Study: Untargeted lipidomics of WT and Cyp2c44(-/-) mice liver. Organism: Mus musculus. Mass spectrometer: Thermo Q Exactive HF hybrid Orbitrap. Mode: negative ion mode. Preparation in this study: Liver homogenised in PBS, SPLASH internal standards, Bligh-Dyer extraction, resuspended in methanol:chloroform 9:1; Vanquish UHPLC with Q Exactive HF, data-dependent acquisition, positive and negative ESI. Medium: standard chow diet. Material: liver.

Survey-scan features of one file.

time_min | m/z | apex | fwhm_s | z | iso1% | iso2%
2.11 | 225.898 | 9.7e4 | 11 | - | - | -
2.13 | 265.852 | 2.5e5 | 15 | - | - | -
2.13 | 217.866 | 2.0e5 | 15 | - | - | -
2.13 | 289.950 | 1.2e5 | 20 | - | - | -
2.15 | 215.869 | 3.2e5 | 16 | - | - | -
2.15 | 219.846 | 3.2e5 | 16 | - | - | -
2.15 | 207.140 | 3.0e5 | 17 | 1 | 16 | -
2.15 | 221.843 | 2.1e5 | 15 | - | - | -
2.15 | 267.849 | 1.5e5 | 14 | - | - | -
2.15 | 315.834 | 1.1e5 | 14 | - | - | -
2.15 | 253.828 | 1.1e5 | 16 | - | - | -
2.15 | 262.931 | 9.4e4 | 17 | - | - | -
2.15 | 261.814 | 7.7e4 | 15 | - | - | -
2.17 | 259.817 | 5.8e5 | 15 | - | - | -
2.17 | 205.840 | 5.7e5 | 16 | - | - | -
2.17 | 207.837 | 5.5e5 | 15 | - | - | -
2.17 | 209.834 | 1.7e5 | 16 | - | - | -
2.17 | 258.819 | 1.2e5 | 16 | - | - | -
2.19 | 256.823 | 1.2e5 | 15 | - | - | -
2.19 | 201.803 | 8.3e4 | 15 | - | - | -
2.25 | 377.173 | 1.1e5 | 14 | - | - | -
2.34 | 498.932 | 2.5e5 | 7 | - | - | -
2.34 | 211.135 | 1.1e5 | 44 | - | - | -
2.36 | 387.288 | 5.8e5 | 9 | 1 | 21 | -
2.36 | 301.130 | 3.1e5 | 17 | - | - | -
2.36 | 405.179 | 7.7e4 | 20 | - | - | -
2.40 | 655.149 | 8.4e4 | 11 | - | - | -
2.41 | 307.156 | 1.3e5 | 14 | - | - | -
2.44 | 341.234 | 6.7e5 | 19 | 1 | 21 | -
2.48 | 540.273 | 1.0e5 | 20 | - | - | -
2.50 | 294.954 | 8.2e4 | 73 | - | - | -
2.52 | 353.162 | 1.8e5 | 13 | - | - | -
2.52 | 460.184 | 9.0e4 | 11 | - | - | -
2.52 | 263.166 | 8.4e4 | 14 | - | - | -
2.55 | 313.240 | 8.0e5 | 24 | - | - | -
2.55 | 431.184 | 3.4e5 | 12 | 1 | 25 | -
2.55 | 421.224 | 2.2e5 | 15 | 1 | 23 | -
2.55 | 249.150 | 2.0e5 | 13 | - | - | -
2.55 | 385.152 | 1.7e5 | 12 | - | - | -
2.55 | 443.193 | 1.6e5 | 14 | 1 | 23 | -
2.55 | 312.227 | 1.5e5 | 31 | - | - | -
2.55 | 271.075 | 1.4e5 | 15 | - | - | -
2.55 | 411.195 | 1.3e5 | 12 | 1 | 29 | 23
2.55 | 499.172 | 1.0e5 | 11 | - | - | -
2.55 | 381.266 | 9.4e4 | 44 | - | - | -
2.57 | 557.170 | 8.6e4 | 11 | - | - | -
2.61 | 384.126 | 9.4e4 | 11 | - | - | -
2.63 | 255.197 | 6.8e5 | 11 | 1 | 16 | -
2.63 | 400.120 | 3.1e5 | 10 | 1 | 25 | -
2.63 | 459.225 | 2.0e5 | 15 | 1 | 25 | -
2.63 | 355.123 | 1.5e5 | 11 | - | - | -
2.63 | 453.139 | 1.4e5 | 10 | - | - | -
2.67 | 327.219 | 3.3e5 | 24 | 1 | 19 | -
2.67 | 314.243 | 1.6e5 | 24 | - | - | -
2.67 | 517.318 | 1.5e5 | 16 | 1 | 30 | -
2.69 | 311.224 | 7.7e5 | 31 | - | - | -
2.69 | 375.219 | 1.2e5 | 12 | 1 | 23 | -
2.71 | 413.183 | 3.9e5 | 11 | 1 | 20 | -
2.73 | 481.170 | 9.2e4 | 11 | - | - | -
2.73 | 403.153 | 8.1e4 | 8 | - | - | -
2.73 | 487.121 | 7.9e4 | 9 | - | - | -
2.75 | 373.143 | 7.2e5 | 9 | 1 | 21 | 28
2.75 | 441.130 | 3.2e5 | 10 | 1 | 19 | 27
2.75 | 355.250 | 2.2e5 | 21 | 1 | 20 | -
2.75 | 425.144 | 1.8e5 | 11 | - | - | -
2.75 | 363.114 | 1.3e5 | 9 | - | - | -
2.75 | 273.091 | 1.3e5 | 10 | - | - | -
2.75 | 365.111 | 8.0e4 | 9 | - | - | -
2.77 | 359.224 | 4.6e5 | 14 | 1 | 27 | -
2.77 | 303.198 | 2.1e5 | 19 | 1 | 20 | -
2.77 | 324.201 | 7.7e4 | 10 | - | - | -
2.81 | 337.240 | 5.0e5 | 13 | - | - | -
2.81 | 266.152 | 1.6e5 | 12 | - | - | -
2.84 | 297.154 | 1.2e5 | 21 | - | - | -
2.84 | 338.243 | 1.1e5 | 13 | - | - | -
2.86 | 265.148 | 1.2e6 | 12 | - | - | -
2.86 | 323.224 | 2.1e5 | 13 | 1 | 23 | -
2.89 | 453.175 | 7.7e4 | 29 | - | - | -
2.90 | 327.255 | 2.8e5 | 14 | 1 | 22 | -
2.92 | 279.197 | 2.6e5 | 12 | 1 | 19 | -
2.97 | 309.208 | 4.2e5 | 20 | 1 | 20 | -
2.97 | 269.213 | 2.8e5 | 12 | 1 | 20 | -
2.97 | 335.224 | 1.9e5 | 14 | 1 | 21 | -
2.97 | 540.273 | 9.9e4 | 12 | - | - | -
2.99 | 459.232 | 1.3e5 | 13 | 1 | 29 | -
3.00 | 239.166 | 1.5e5 | 11 | - | - | -
3.03 | 562.958 | 2.1e5 | 15 | 1 | 12 | -
3.05 | 373.203 | 9.8e4 | 11 | - | - | -
3.07 | 369.266 | 2.3e5 | 21 | 1 | 24 | -
3.07 | 403.153 | 1.9e5 | 9 | - | - | -
3.07 | 253.182 | 1.2e5 | 10 | - | - | -
3.07 | 267.161 | 9.9e4 | 11 | - | - | -
3.09 | 527.160 | 2.3e5 | 10 | 1 | 39 | -
3.09 | 430.173 | 1.6e5 | 10 | 1 | 16 | -
3.12 | 225.013 | 1.8e5 | 110 | - | - | -
3.12 | 212.911 | 1.0e5 | 81 | - | - | -
3.13 | 293.213 | 2.3e5 | 14 | 1 | 21 | -
3.13 | 363.256 | 1.6e5 | 13 | 1 | 27 | -
3.14 | 413.183 | 7.9e5 | 10 | 1 | 23 | -
3.14 | 337.240 | 4.4e5 | 13 | 1 | 20 | -
3.14 | 481.170 | 3.7e5 | 10 | 1 | 22 | -
3.14 | 408.222 | 2.0e5 | 9 | 1 | 32 | -
3.14 | 437.292 | 8.4e4 | 12 | - | - | -
3.18 | 399.276 | 1.5e5 | 28 | 1 | 27 | -
3.18 | 467.302 | 8.6e4 | 11 | 1 | 29 | 29
3.20 | 325.240 | 7.1e5 | 13 | 1 | 21 | -
3.20 | 315.255 | 1.4e5 | 11 | 1 | 20 | -
3.20 | 384.223 | 7.6e4 | 8 | - | - | -
3.24 | 483.313 | 9.1e5 | 8 | 1 | 33 | 15
3.24 | 610.315 | 2.4e5 | 8 | 1 | 35 | -
3.26 | 373.239 | 1.6e5 | 12 | 1 | 25 | -
3.28 | 277.145 | 1.7e5 | 10 | - | - | -
3.29 | 586.315 | 9.7e5 | 7 | 1 | 30 | 6
3.30 | 643.290 | 1.1e5 | 9 | 1 | 36 | -
3.31 | 295.229 | 6.6e5 | 11 | 1 | 19 | -
3.34 | 562.315 | 1.8e5 | 8 | 1 | 28 | -
3.38 | 522.264 | 4.5e5 | 8 | 1 | 29 | 6
3.39 | 436.084 | 8.2e4 | 7 | - | - | -
3.43 | 247.171 | 1.2e5 | 8 | - | - | -
3.46 | 544.269 | 6.1e5 | 9 | 1 | 28 | -
3.46 | 233.155 | 5.8e5 | 12 | 1 | 16 | -
3.46 | 610.315 | 1.0e5 | 8 | 1 | 23 | -
3.48 | 361.239 | 2.6e5 | 9 | 1 | 24 | -
3.48 | 474.263 | 1.4e5 | 7 | - | - | -
3.50 | 283.228 | 7.7e4 | 20 | - | - | -
3.52 | 568.268 | 9.5e5 | 10 | 1 | 31 | -
3.52 | 586.315 | 3.8e5 | 8 | 1 | 30 | -
3.52 | 419.220 | 1.1e5 | 9 | - | - | -
3.54 | 315.255 | 4.6e5 | 9 | 1 | 19 | -
3.56 | 309.175 | 1.0e6 | 10 | 1 | 15 | 50
3.56 | 415.319 | 8.5e5 | 7 | 1 | 24 | -
3.56 | 522.263 | 3.0e5 | 8 | - | - | -
3.58 | 375.120 | 1.1e5 | 8 | - | - | -
3.60 | 562.315 | 1.1e6 | 11 | 1 | 28 | 6
3.60 | 339.255 | 2.7e5 | 12 | 1 | 21 | -
3.60 | 321.221 | 1.3e5 | 10 | - | - | -
3.60 | 271.065 | 7.9e4 | 7 | - | - | -
3.62 | 498.263 | 8.3e5 | 8 | 1 | 26 | -
3.62 | 578.289 | 3.3e5 | 7 | 1 | 30 | 9
3.62 | 459.232 | 2.1e5 | 7 | 1 | 26 | -
3.62 | 429.302 | 8.2e4 | 8 | - | - | -
3.64 | 319.229 | 8.8e5 | 10 | 1 | 21 | -
3.64 | 475.307 | 3.0e5 | 8 | 1 | 32 | -
3.64 | 555.274 | 2.7e5 | 8 | 1 | 31 | -
3.64 | 303.198 | 8.6e4 | 10 | - | - | -
3.66 | 311.143 | 4.6e5 | 8 | 1 | 18 | 31
3.66 | 275.166 | 2.7e5 | 8 | 1 | 20 | -
3.66 | 475.264 | 2.0e5 | 11 | 1 | 27 | 15
3.66 | 395.200 | 1.1e5 | 11 | - | - | -
3.66 | 379.206 | 1.1e5 | 8 | - | - | -
3.66 | 411.216 | 9.3e4 | 8 | - | - | -
3.68 | 405.229 | 2.9e5 | 11 | 1 | 19 | -
3.68 | 443.154 | 1.9e5 | 12 | 1 | 24 | -
3.68 | 442.146 | 1.7e5 | 10 | - | - | -
3.68 | 497.274 | 1.6e5 | 12 | - | - | -
3.68 | 457.222 | 7.8e4 | 6 | - | - | -
3.70 | 552.274 | 1.9e5 | 7 | 1 | 33 | -
3.70 | 248.961 | 1.7e5 | 66 | - | - | -
3.70 | 612.954 | 1.5e5 | 11 | - | - | -
3.72 | 544.269 | 3.7e5 | 8 | 1 | 27 | -
3.72 | 474.263 | 3.1e5 | 8 | - | - | -
3.76 | 359.224 | 5.1e5 | 10 | 1 | 27 | -
3.76 | 464.292 | 9.4e4 | 8 | - | - | -
3.78 | 394.146 | 1.8e5 | 10 | - | - | -
3.78 | 440.151 | 9.7e4 | 11 | 1 | 36 | -
3.78 | 378.152 | 7.6e4 | 7 | - | - | -
3.80 | 341.213 | 6.7e5 | 7 | 1 | 23 | -
3.80 | 512.300 | 5.2e5 | 7 | 1 | 29 | -
3.80 | 395.154 | 2.4e5 | 10 | 1 | 28 | -
3.80 | 409.297 | 2.2e5 | 11 | 1 | 28 | -
3.80 | 363.216 | 1.5e5 | 12 | 1 | 20 | -
3.80 | 554.288 | 1.0e5 | 7 | - | - | -
3.82 | 538.316 | 5.3e5 | 7 | 1 | 36 | 6
3.84 | 485.328 | 3.2e5 | 8 | 1 | 35 | -
3.84 | 578.289 | 1.9e5 | 7 | 1 | 32 | -
3.84 | 345.234 | 1.4e5 | 18 | - | - | -
3.86 | 555.273 | 2.0e5 | 7 | 1 | 39 | -
3.86 | 241.181 | 1.6e5 | 8 | - | - | -
3.88 | 353.201 | 9.3e5 | 7 | 1 | 18 | -
3.88 | 419.155 | 9.8e4 | 5 | - | - | -
3.88 | 291.197 | 8.9e4 | 11 | - | - | -
3.90 | 355.286 | 5.9e5 | 12 | 1 | 25 | -
3.90 | 522.263 | 1.2e5 | 17 | - | - | -
3.92 | 311.224 | 9.2e5 | 14 | 1 | 22 | -
3.92 | 293.213 | 8.4e5 | 13 | 1 | 24 | -
3.92 | 221.155 | 1.6e5 | 8 | - | - | -
3.92 | 301.218 | 1.2e5 | 9 | - | - | -
3.92 | 552.273 | 1.1e5 | 7 | - | - | -
3.94 | 361.239 | 7.3e5 | 7 | 1 | 21 | -
3.94 | 862.561 | 4.4e5 | 6 | 1 | 39 | -
3.94 | 341.234 | 3.4e5 | 9 | 1 | 25 | -
3.94 | 507.273 | 3.3e5 | 7 | 1 | 25 | -
3.94 | 335.224 | 2.6e5 | 8 | - | - | -
3.94 | 483.334 | 2.3e5 | 40 | - | - | -
3.94 | 726.311 | 2.1e5 | 8 | 1 | 43 | -
3.94 | 886.562 | 1.9e5 | 5 | - | - | -
3.94 | 200.120 | 1.4e5 | 241 | - | - | -
3.94 | 629.321 | 1.2e5 | 9 | - | - | -
3.94 | 1247.653 | 1.2e5 | 5 | 1 | 83 | -
3.94 | 878.557 | 8.4e4 | 7 | - | - | -
3.94 | 377.183 | 7.9e4 | 80 | - | - | -
3.94 | 253.109 | 7.6e4 | 189 | - | - | -
3.96 | 680.318 | 8.8e5 | 8 | 1 | 33 | 8
3.96 | 602.302 | 4.9e5 | 7 | 1 | 36 | 31
3.96 | 552.309 | 3.9e5 | 7 | 1 | 27 | -
3.96 | 450.263 | 1.4e5 | 8 | - | - | -
3.96 | 277.181 | 1.1e5 | 7 | - | - | -
3.96 | 416.293 | 1.0e5 | 7 | - | - | -
3.96 | 567.354 | 9.2e4 | 19 | - | - | -
3.98 | 317.213 | 4.1e5 | 14 | 1 | 21 | -
3.98 | 910.561 | 1.6e5 | 7 | 1 | 65 | -
3.98 | 696.292 | 1.2e5 | 7 | - | - | -
4.00 | 395.280 | 1.0e5 | 21 | - | - | -
4.00 | 748.307 | 8.6e4 | 8 | - | - | -
4.00 | 543.354 | 8.3e4 | 54 | - | - | -
4.01 | 442.167 | 1.6e5 | 5 | - | - | -
4.01 | 225.013 | 1.3e5 | 11 | - | - | -
4.01 | 343.249 | 9.4e4 | 56 | - | - | -
4.04 | 582.284 | 1.4e5 | 6 | 1 | 42 | -
4.04 | 621.305 | 1.1e5 | 7 | 1 | 42 | -
4.04 | 321.244 | 1.0e5 | 9 | - | - | -
4.04 | 397.169 | 9.2e4 | 6 | - | - | -
4.05 | 524.510 | 3.2e5 | 7 | 1 | 31 | -
4.05 | 554.289 | 7.6e4 | 5 | - | - | -
4.07 | 592.266 | 1.1e6 | 7 | 1 | 29 | 5
4.07 | 624.203 | 2.3e5 | 6 | - | - | -
4.07 | 1071.546 | 2.0e5 | 5 | 1 | 75 | -
4.07 | 638.263 | 1.5e5 | 6 | - | - | -
4.07 | 608.238 | 1.3e5 | 6 | - | - | -
4.07 | 434.238 | 1.1e5 | 5 | - | - | -
4.07 | 411.276 | 9.4e4 | 28 | - | - | -
4.07 | 654.236 | 8.6e4 | 5 | - | - | -
4.07 | 587.270 | 8.3e4 | 13 | - | - | -
4.09 | 397.227 | 1.1e6 | 6 | 1 | 21 | -
4.09 | 521.307 | 5.4e5 | 4 | - | - | -
4.09 | 524.058 | 4.9e5 | 7 | - | - | -
4.09 | 353.270 | 4.8e5 | 17 | 1 | 24 | -
4.09 | 267.197 | 3.5e5 | 7 | - | - | -
4.09 | 249.150 | 3.2e5 | 8 | - | - | -
4.09 | 327.234 | 2.8e5 | 12 | 1 | 31 | -
4.09 | 371.281 | 1.8e5 | 21 | - | - | -
4.09 | 1017.597 | 1.7e5 | 6 | - | - | -
4.09 | 522.301 | 1.7e5 | 5 | - | - | -
4.09 | 299.260 | 1.5e5 | 19 | 1 | 31 | -
4.09 | 419.193 | 1.5e5 | 88 | - | - | -
4.09 | 571.385 | 1.4e5 | 33 | - | - | -
4.09 | 473.277 | 8.3e4 | 15 | - | - | -
4.11 | 397.296 | 4.5e5 | 21 | - | - | -
4.11 | 469.317 | 1.5e5 | 42 | - | - | -
4.11 | 583.386 | 1.1e5 | 78 | - | - | -
4.11 | 489.234 | 9.1e4 | 35 | - | - | -
4.11 | 404.302 | 8.4e4 | 5 | - | - | -
4.11 | 639.373 | 7.8e4 | 17 | - | - | -
4.11 | 247.082 | 7.7e4 | 80 | - | - | -
4.13 | 1091.611 | 5.7e5 | 6 | 1 | 62 | 29
4.13 | 513.343 | 1.7e5 | 43 | - | - | -
4.13 | 401.219 | 9.1e4 | 47 | - | - | -
4.15 | 1131.664 | 4.5e5 | 8 | 1 | 61 | 20
4.15 | 656.318 | 4.2e5 | 7 | 1 | 38 | -
4.15 | 293.213 | 4.0e5 | 9 | - | - | -
4.15 | 552.310 | 3.8e5 | 8 | 1 | 30 | -
4.15 | 578.302 | 2.5e5 | 6 | 1 | 48 | -
4.15 | 528.309 | 1.9e5 | 6 | - | - | -
4.15 | 465.322 | 1.7e5 | 17 | - | - | -
4.15 | 538.295 | 1.2e5 | 7 | - | - | -
4.15 | 543.391 | 1.0e5 | 43 | - | - | -
4.15 | 509.349 | 1.0e5 | 55 | - | - | -
4.15 | 495.333 | 9.4e4 | 67 | - | - | -
4.15 | 589.389 | 9.3e4 | 5 | - | - | -
4.17 | 1155.664 | 7.3e5 | 6 | 1 | 67 | -
4.17 | 680.318 | 3.9e5 | 6 | 1 | 37 | -
4.17 | 1179.664 | 2.9e5 | 5 | 1 | 73 | -
4.17 | 457.318 | 2.0e5 | 26 | 1 | 27 | -
4.17 | 602.302 | 2.0e5 | 7 | 1 | 38 | -
4.17 | 381.265 | 1.5e5 | 19 | - | - | -
4.17 | 398.300 | 1.3e5 | 19 | - | - | -
4.17 | 319.141 | 9.4e4 | 192 | - | - | -
4.17 | 469.296 | 9.1e4 | 5 | - | - | -
4.17 | 886.562 | 9.0e4 | 7 | - | - | -
4.19 | 325.185 | 7.1e5 | 13 | 1 | 20 | 11
4.19 | 441.253 | 5.7e5 | 6 | 1 | 23 | -
4.19 | 507.273 | 3.4e5 | 7 | 1 | 23 | -
4.19 | 436.253 | 2.3e5 | 6 | - | - | -
4.19 | 455.302 | 1.4e5 | 28 | - | - | -
4.19 | 471.333 | 7.7e4 | 54 | - | - | -
4.21 | 345.244 | 8.4e5 | 14 | - | - | -
4.21 | 439.307 | 2.6e5 | 22 | 1 | 31 | -
4.21 | 485.349 | 1.5e5 | 43 | - | - | -
4.21 | 499.329 | 1.3e5 | 35 | - | - | -
4.21 | 475.219 | 9.5e4 | 80 | - | - | -
4.21 | 387.217 | 9.2e4 | 10 | - | - | -
4.21 | 259.082 | 8.7e4 | 100 | - | - | -
4.21 | 447.188 | 8.2e4 | 80 | - | - | -
4.21 | 541.339 | 7.9e4 | 52 | - | - | -
4.23 | 365.270 | 9.4e5 | 9 | 1 | 26 | -
4.23 | 632.318 | 7.6e5 | 7 | 1 | 30 | -
4.23 | 327.255 | 4.2e5 | 10 | 1 | 23 | -
4.23 | 561.015 | 2.6e5 | 5 | - | - | -
4.23 | 567.675 | 2.5e5 | 5 | - | - | -
4.23 | 838.561 | 2.4e5 | 5 | - | - | -
4.23 | 557.370 | 1.4e5 | 25 | - | - | -
4.23 | 678.310 | 1.1e5 | 6 | - | - | -
4.23 | 357.156 | 1.1e5 | 101 | - | - | -
4.23 | 862.561 | 9.0e4 | 10 | - | - | -
4.23 | 526.311 | 8.4e4 | 6 | - | - | -
4.23 | 599.380 | 8.4e4 | 33 | - | - | -
4.23 | 556.325 | 8.1e4 | 6 | - | - | -
4.25 | 554.302 | 4.5e5 | 6 | - | - | -
4.25 | 504.310 | 4.4e5 | 6 | 1 | 34 | -
4.25 | 497.349 | 3.0e5 | 22 | - | - | -
4.25 | 385.260 | 1.8e5 | 13 | - | - | -
4.25 | 413.291 | 1.2e5 | 19 | - | - | -
4.25 | 556.300 | 1.2e5 | 5 | - | - | -
4.25 | 427.234 | 1.1e5 | 8 | - | - | -
4.25 | 271.082 | 1.0e5 | 14 | - | - | -
4.25 | 627.374 | 8.7e4 | 28 | - | - | -
4.25 | 595.385 | 7.9e4 | 44 | - | - | -
4.25 | 529.228 | 7.8e4 | 35 | - | - | -
4.27 | 1019.611 | 1.2e6 | 6 | 1 | 55 | -
4.27 | 293.180 | 1.1e6 | 7 | 1 | 16 | -
4.27 | 485.279 | 4.6e5 | 6 | 1 | 30 | -
4.27 | 346.247 | 2.1e5 | 28 | - | - | -
4.27 | 555.354 | 1.1e5 | 50 | - | - | -
4.27 | 523.365 | 1.0e5 | 70 | - | - | -
4.27 | 365.234 | 9.6e4 | 16 | - | - | -
4.27 | 547.312 | 8.5e4 | 20 | - | - | -
4.27 | 468.342 | 8.2e4 | 23 | - | - | -
4.27 | 345.234 | 7.7e4 | 7 | - | - | -
4.29 | 250.145 | 6.2e5 | 6 | - | - | -
4.29 | 1001.564 | 3.9e5 | 6 | 1 | 57 | -
4.29 | 427.307 | 2.5e5 | 30 | 1 | 32 | -
4.29 | 385.297 | 2.3e5 | 13 | - | - | -
4.29 | 497.512 | 2.0e5 | 6 | - | - | -
4.29 | 503.069 | 1.8e5 | 6 | - | - | -
4.29 | 214.969 | 1.3e5 | 34 | - | - | -
4.29 | 442.326 | 1.2e5 | 26 | - | - | -
4.29 | 373.151 | 1.2e5 | 120 | - | - | -
4.29 | 329.125 | 1.1e5 | 80 | - | - | -
4.29 | 501.238 | 1.1e5 | 8 | - | - | -
4.29 | 624.203 | 1.0e5 | 5 | - | - | -
4.29 | 627.411 | 8.6e4 | 78 | - | - | -
4.29 | 611.380 | 8.4e4 | 49 | - | - | -
4.29 | 501.343 | 8.2e4 | 36 | - | - | -
4.29 | 669.422 | 8.1e4 | 33 | - | - | -
4.29 | 641.389 | 7.6e4 | 53 | - | - | -
4.31 | 592.266 | 5.5e5 | 7 | 1 | 29 | -
4.31 | 321.244 | 5.0e5 | 7 | 1 | 22 | -
4.31 | 529.304 | 3.8e5 | 6 | 1 | 28 | -
4.31 | 425.292 | 1.8e5 | 64 | - | - | -
4.31 | 303.234 | 1.6e5 | 33 | - | - | -
4.31 | 489.278 | 1.4e5 | 7 | - | - | -
4.31 | 539.359 | 1.4e5 | 50 | - | - | -
4.31 | 569.369 | 1.2e5 | 48 | 1 | 46 | -
4.31 | 355.250 | 1.2e5 | 26 | - | - | -
4.31 | 431.192 | 1.0e5 | 88 | - | - | -
4.31 | 347.136 | 9.7e4 | 92 | - | - | -
4.31 | 498.352 | 9.7e4 | 22 | - | - | -
4.31 | 443.302 | 9.0e4 | 39 | - | - | -
4.31 | 615.411 | 8.9e4 | 48 | - | - | -
4.31 | 515.359 | 8.9e4 | 22 | - | - | -
4.31 | 529.338 | 8.4e4 | 22 | - | - | -
4.31 | 463.219 | 8.2e4 | 39 | - | - | -
4.33 | 568.265 | 3.0e5 | 7 | 1 | 30 | -
4.33 | 662.951 | 2.1e5 | 7 | - | - | -
4.33 | 1047.544 | 8.1e4 | 5 | - | - | -
4.35 | 573.331 | 2.0e5 | 5 | - | - | -
4.35 | 423.312 | 1.6e5 | 29 | 1 | 35 | -
4.35 | 499.307 | 1.4e5 | 7 | - | - | -
4.35 | 389.234 | 8.9e4 | 5 | - | - | -
4.37 | 359.223 | 1.9e5 | 7 | - | - | -
4.37 | 617.357 | 1.6e5 | 5 | - | - | -
4.37 | 504.333 | 1.3e5 | 5 | - | - | -
4.37 | 653.301 | 1.2e5 | 6 | - | - | -
4.37 | 538.294 | 1.0e5 | 7 | - | - | -
4.38 | 369.302 | 9.8e5 | 7 | 1 | 25 | -
4.38 | 395.317 | 3.2e5 | 11 | 1 | 25 | -
4.38 | 656.318 | 2.8e5 | 6 | 1 | 31 | -
4.38 | 578.303 | 1.3e5 | 5 | 1 | 56 | 36
4.38 | 528.309 | 1.1e5 | 8 | - | - | -
4.38 | 483.295 | 1.0e5 | 13 | - | - | -
4.40 | 544.266 | 2.8e5 | 7 | 1 | 22 | -
4.40 | 468.333 | 1.2e5 | 5 | - | - | -
4.40 | 335.224 | 1.2e5 | 8 | - | - | -
4.40 | 371.260 | 1.1e5 | 12 | - | - | -
4.40 | 305.176 | 1.0e5 | 19 | - | - | -
4.40 | 430.317 | 8.8e4 | 9 | - | - | -
4.42 | 493.264 | 4.2e5 | 7 | 1 | 30 | -
4.42 | 381.302 | 3.8e5 | 6 | 1 | 21 | -
4.42 | 325.185 | 3.8e5 | 6 | - | - | -
4.42 | 552.274 | 3.2e5 | 6 | - | - | -
4.44 | 311.260 | 4.5e5 | 7 | 1 | 22 | -
4.44 | 248.961 | 9.9e4 | 8 | - | - | -
4.47 | 317.213 | 2.6e5 | 7 | - | - | -
4.47 | 371.317 | 2.0e5 | 9 | 1 | 24 | -
4.47 | 429.139 | 7.5e4 | 51 | - | - | -
4.48 | 411.312 | 6.4e5 | 11 | 1 | 32 | -
4.48 | 583.348 | 9.1e4 | 34 | - | - | -
4.50 | 568.265 | 3.1e5 | 7 | 1 | 37 | -
4.50 | 412.253 | 2.4e5 | 6 | 1 | 39 | -
4.50 | 1001.564 | 1.9e5 | 5 | - | - | -
